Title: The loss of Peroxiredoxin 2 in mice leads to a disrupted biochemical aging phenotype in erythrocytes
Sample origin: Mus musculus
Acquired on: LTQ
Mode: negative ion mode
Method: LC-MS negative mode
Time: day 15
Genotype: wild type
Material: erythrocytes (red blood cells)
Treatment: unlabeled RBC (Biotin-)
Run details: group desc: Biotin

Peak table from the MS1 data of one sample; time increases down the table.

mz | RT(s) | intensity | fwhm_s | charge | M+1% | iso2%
738.3 | 361 | 1.8e3 | 2 | - | - | -
857.3 | 361 | 1.5e4 | 5 | - | - | -
776.6 | 361 | 1.0e4 | 5 | - | - | -
574.6 | 361 | 7.1e3 | 3 | - | - | -
370.7 | 361 | 6.7e3 | 3 | - | - | -
408.7 | 361 | 5.4e3 | 4 | - | - | -
563.6 | 361 | 5.0e3 | 12 | - | - | -
906.0 | 361 | 5.0e3 | 5 | - | - | -
575.6 | 361 | 5.0e3 | 2 | - | - | -
767.5 | 361 | 4.7e3 | 3 | - | - | -
512.5 | 361 | 4.6e3 | 2 | - | - | -
492.5 | 361 | 2.7e3 | 4 | - | - | -
761.6 | 361 | 1.6e4 | 40 | - | - | -
723.1 | 361 | 1.2e4 | 6 | - | - | -
356.6 | 361 | 1.1e4 | 8 | - | - | -
499.2 | 361 | 6.2e3 | 2 | - | - | -
565.6 | 361 | 5.1e3 | 3 | - | - | -
902.6 | 361 | 4.7e3 | 4 | - | - | -
274.2 | 361 | 4.6e3 | 4 | - | - | -
361.3 | 361 | 4.0e3 | 7 | - | - | -
878.6 | 361 | 3.8e3 | 8 | - | - | -
890.9 | 361 | 3.1e3 | 3 | - | - | -
814.5 | 361 | 2.7e3 | 2 | - | - | -
354.7 | 362 | 1.3e4 | 14 | - | - | -
401.8 | 362 | 7.6e3 | 2 | - | - | -
358.8 | 362 | 7.1e3 | 2 | - | - | -
781.2 | 362 | 5.1e3 | 3 | - | - | -
426.4 | 362 | 4.8e3 | 7 | - | - | -
574.2 | 362 | 3.8e3 | 6 | - | - | -
705.4 | 362 | 3.7e3 | 4 | - | - | -
720.7 | 362 | 1.2e4 | 3 | 1 | 61 | -
120.2 | 362 | 1.1e4 | 46 | - | - | -
301.0 | 362 | 9.7e3 | 6 | - | - | -
677.9 | 362 | 9.7e3 | 11 | - | - | -
872.3 | 362 | 9.6e3 | 9 | - | - | -
425.4 | 362 | 8.0e3 | 3 | - | - | -
410.4 | 362 | 4.1e3 | 3 | - | - | -
394.6 | 362 | 3.3e3 | 5 | - | - | -
201.2 | 362 | 1.2e4 | 23 | - | - | -
328.5 | 362 | 1.1e4 | 2 | - | - | -
127.2 | 362 | 1.1e4 | 25 | - | - | -
861.4 | 362 | 9.5e3 | 6 | - | - | -
645.6 | 362 | 9.0e3 | 3 | - | - | -
392.6 | 362 | 8.4e3 | 7 | - | - | -
701.7 | 362 | 7.8e3 | 2 | - | - | -
416.7 | 362 | 7.7e3 | 3 | - | - | -
848.3 | 362 | 7.6e3 | 4 | - | - | -
779.4 | 362 | 7.2e3 | 3 | - | - | -
314.5 | 362 | 7.1e3 | 4 | - | - | -
380.5 | 362 | 7.1e3 | 3 | - | - | -
823.3 | 362 | 6.4e3 | 12 | 1 | 61 | -
843.2 | 362 | 6.4e3 | 3 | - | - | -
664.7 | 362 | 6.4e3 | 9 | - | - | -
694.5 | 362 | 6.3e3 | 4 | - | - | -
302.4 | 362 | 6.1e3 | 9 | - | - | -
724.7 | 362 | 5.9e3 | 6 | - | - | -
442.7 | 362 | 5.4e3 | 4 | - | - | -
455.6 | 362 | 5.1e3 | 6 | - | - | -
520.4 | 362 | 4.1e3 | 9 | - | - | -
307.3 | 362 | 3.8e3 | 11 | - | - | -
537.5 | 362 | 3.3e3 | 3 | - | - | -
516.7 | 362 | 3.2e3 | 4 | - | - | -
837.1 | 363 | 1.4e4 | 8 | - | - | -
622.7 | 363 | 9.2e3 | 3 | - | - | -
232.1 | 363 | 9.1e3 | 8 | - | - | -
693.5 | 363 | 8.1e3 | 4 | - | - | -
395.8 | 363 | 5.7e3 | 3 | - | - | -
393.7 | 363 | 5.4e3 | 5 | - | - | -
441.1 | 363 | 5.2e3 | 2 | - | - | -
383.4 | 363 | 4.4e3 | 6 | - | - | -
427.2 | 363 | 4.2e3 | 2 | - | - | -
429.0 | 363 | 4.1e3 | 5 | - | - | -
639.9 | 363 | 3.9e3 | 4 | - | - | -
439.7 | 363 | 6.9e3 | 2 | - | - | -
289.2 | 363 | 5.5e3 | 3 | - | - | -
840.8 | 363 | 3.2e3 | 2 | - | - | -
491.0 | 363 | 2.9e3 | 4 | - | - | -
693.7 | 364 | 9.4e3 | 3 | - | - | -
111.2 | 364 | 7.7e3 | 7 | - | - | -
618.6 | 364 | 7.5e3 | 7 | - | - | -
386.6 | 364 | 7.4e3 | 3 | - | - | -
847.2 | 364 | 5.5e3 | 5 | - | - | -
457.2 | 364 | 5.3e3 | 6 | - | - | -
617.6 | 364 | 4.8e3 | 3 | - | - | -
882.0 | 364 | 4.3e3 | 3 | - | - | -
535.7 | 364 | 4.2e3 | 4 | - | - | -
391.4 | 364 | 3.8e3 | 5 | - | - | -
736.5 | 364 | 3.2e3 | 4 | - | - | -
836.6 | 364 | 1.1e4 | 3 | - | - | -
678.9 | 364 | 1.1e4 | 10 | - | - | -
421.3 | 364 | 7.4e3 | 5 | - | - | -
402.1 | 364 | 6.4e3 | 6 | - | - | -
707.4 | 364 | 6.2e3 | 8 | - | - | -
688.1 | 364 | 5.2e3 | 4 | - | - | -
702.6 | 364 | 5.1e3 | 11 | 1 | 58 | -
371.3 | 364 | 4.9e3 | 6 | - | - | -
675.8 | 364 | 4.0e3 | 3 | - | - | -
432.4 | 364 | 3.5e3 | 5 | - | - | -
916.0 | 364 | 3.4e3 | 2 | - | - | -
292.5 | 364 | 3.4e3 | 9 | - | - | -
315.3 | 365 | 1.2e4 | 3 | - | - | -
561.6 | 365 | 1.2e4 | 30 | - | - | -
372.2 | 365 | 1.0e4 | 5 | - | - | -
700.6 | 365 | 7.1e3 | 7 | - | - | -
779.8 | 365 | 6.7e3 | 4 | - | - | -
477.5 | 365 | 6.7e3 | 22 | - | - | -
479.6 | 365 | 6.7e3 | 4 | - | - | -
682.2 | 365 | 5.2e3 | 2 | - | - | -
389.0 | 365 | 4.9e3 | 4 | - | - | -
456.6 | 365 | 3.2e3 | 5 | - | - | -
482.3 | 365 | 3.1e3 | 3 | - | - | -
866.1 | 365 | 2.6e3 | 3 | - | - | -
335.4 | 365 | 2.6e3 | 5 | - | - | -
518.6 | 365 | 1.3e4 | 6 | - | - | -
659.7 | 365 | 1.1e4 | 6 | - | - | -
221.3 | 365 | 8.2e3 | 5 | - | - | -
374.2 | 365 | 8.1e3 | 6 | - | - | -
441.7 | 365 | 7.2e3 | 3 | - | - | -
204.2 | 365 | 6.0e3 | 8 | - | - | -
386.3 | 365 | 5.8e3 | 2 | - | - | -
224.3 | 365 | 5.3e3 | 4 | - | - | -
478.6 | 365 | 5.2e3 | 6 | - | - | -
453.4 | 365 | 4.7e3 | 4 | - | - | -
580.4 | 365 | 4.2e3 | 3 | - | - | -
715.5 | 365 | 3.9e3 | 5 | - | - | -
804.6 | 365 | 1.0e4 | 9 | - | - | -
381.4 | 365 | 1.0e4 | 8 | - | - | -
452.3 | 365 | 7.5e3 | 3 | - | - | -
637.7 | 365 | 7.0e3 | 11 | - | - | -
272.3 | 365 | 5.7e3 | 6 | - | - | -
323.4 | 365 | 5.6e3 | 3 | - | - | -
651.8 | 365 | 4.1e3 | 3 | - | - | -
426.7 | 365 | 3.9e3 | 3 | - | - | -
633.7 | 365 | 2.9e3 | 2 | - | - | -
352.5 | 366 | 1.2e4 | 5 | - | - | -
723.3 | 366 | 1.1e4 | 3 | - | - | -
709.4 | 366 | 8.9e3 | 6 | 1 | 61 | -
188.2 | 366 | 7.7e3 | 21 | - | - | -
443.0 | 366 | 7.3e3 | 8 | - | - | -
382.5 | 366 | 7.0e3 | 6 | - | - | -
395.7 | 366 | 7.0e3 | 3 | - | - | -
287.4 | 366 | 4.0e3 | 11 | - | - | -
507.6 | 366 | 3.2e3 | 2 | - | - | -
295.3 | 366 | 1.5e4 | 12 | - | - | -
400.3 | 366 | 1.2e4 | 6 | - | - | -
803.5 | 366 | 1.0e4 | 5 | - | - | -
351.4 | 366 | 9.4e3 | 9 | - | - | -
732.6 | 366 | 7.6e3 | 4 | - | - | -
855.6 | 366 | 7.1e3 | 3 | - | - | -
677.2 | 366 | 5.2e3 | 3 | - | - | -
866.7 | 366 | 4.7e3 | 6 | - | - | -
619.7 | 366 | 4.5e3 | 7 | - | - | -
854.0 | 366 | 4.2e3 | 2 | - | - | -
674.9 | 366 | 4.1e3 | 4 | - | - | -
787.7 | 366 | 4.1e3 | 3 | - | - | -
449.4 | 366 | 3.3e3 | 4 | - | - | -
537.4 | 366 | 3.3e3 | 4 | - | - | -
735.7 | 366 | 2.8e3 | 2 | - | - | -
425.6 | 366 | 2.8e3 | 2 | - | - | -
308.3 | 366 | 2.6e3 | 4 | - | - | -
805.4 | 367 | 1.4e4 | 7 | 1 | 78 | -
353.4 | 367 | 1.1e4 | 3 | - | - | -
401.1 | 367 | 9.7e3 | 5 | - | - | -
363.3 | 367 | 9.1e3 | 12 | - | - | -
903.8 | 367 | 5.9e3 | 6 | - | - | -
505.1 | 367 | 5.7e3 | 12 | - | - | -
869.1 | 367 | 5.1e3 | 3 | - | - | -
379.4 | 367 | 5.0e3 | 5 | - | - | -
424.4 | 367 | 4.4e3 | 11 | - | - | -
430.6 | 367 | 3.8e3 | 4 | - | - | -
422.4 | 367 | 3.8e3 | 4 | - | - | -
751.5 | 367 | 9.7e3 | 6 | - | - | -
689.4 | 367 | 8.5e3 | 9 | - | - | -
708.9 | 367 | 7.6e3 | 12 | - | - | -
690.4 | 367 | 7.6e3 | 9 | - | - | -
416.4 | 367 | 6.8e3 | 2 | - | - | -
673.6 | 367 | 5.3e3 | 4 | - | - | -
840.2 | 367 | 4.6e3 | 6 | - | - | -
855.0 | 367 | 4.4e3 | 6 | - | - | -
688.3 | 367 | 4.2e3 | 4 | - | - | -
588.6 | 367 | 3.7e3 | 2 | - | - | -
555.7 | 367 | 3.6e3 | 6 | - | - | -
604.7 | 367 | 2.5e3 | 2 | - | - | -
729.4 | 367 | 1.8e3 | 6 | - | - | -
817.6 | 368 | 1.5e4 | 6 | - | - | -
645.9 | 368 | 1.0e4 | 4 | - | - | -
863.4 | 368 | 5.4e3 | 6 | - | - | -
644.6 | 368 | 5.4e3 | 6 | - | - | -
842.8 | 368 | 4.0e3 | 2 | - | - | -
274.2 | 368 | 3.9e3 | 8 | - | - | -
148.2 | 368 | 1.3e4 | 33 | - | - | -
264.3 | 368 | 8.5e3 | 3 | - | - | -
837.5 | 368 | 7.3e3 | 7 | - | - | -
676.6 | 368 | 6.4e3 | 4 | - | - | -
889.0 | 368 | 5.6e3 | 4 | - | - | -
582.5 | 368 | 5.4e3 | 5 | - | - | -
392.2 | 368 | 4.8e3 | 4 | - | - | -
610.8 | 368 | 4.2e3 | 5 | - | - | -
583.7 | 368 | 4.1e3 | 8 | - | - | -
485.1 | 368 | 2.7e3 | 6 | - | - | -
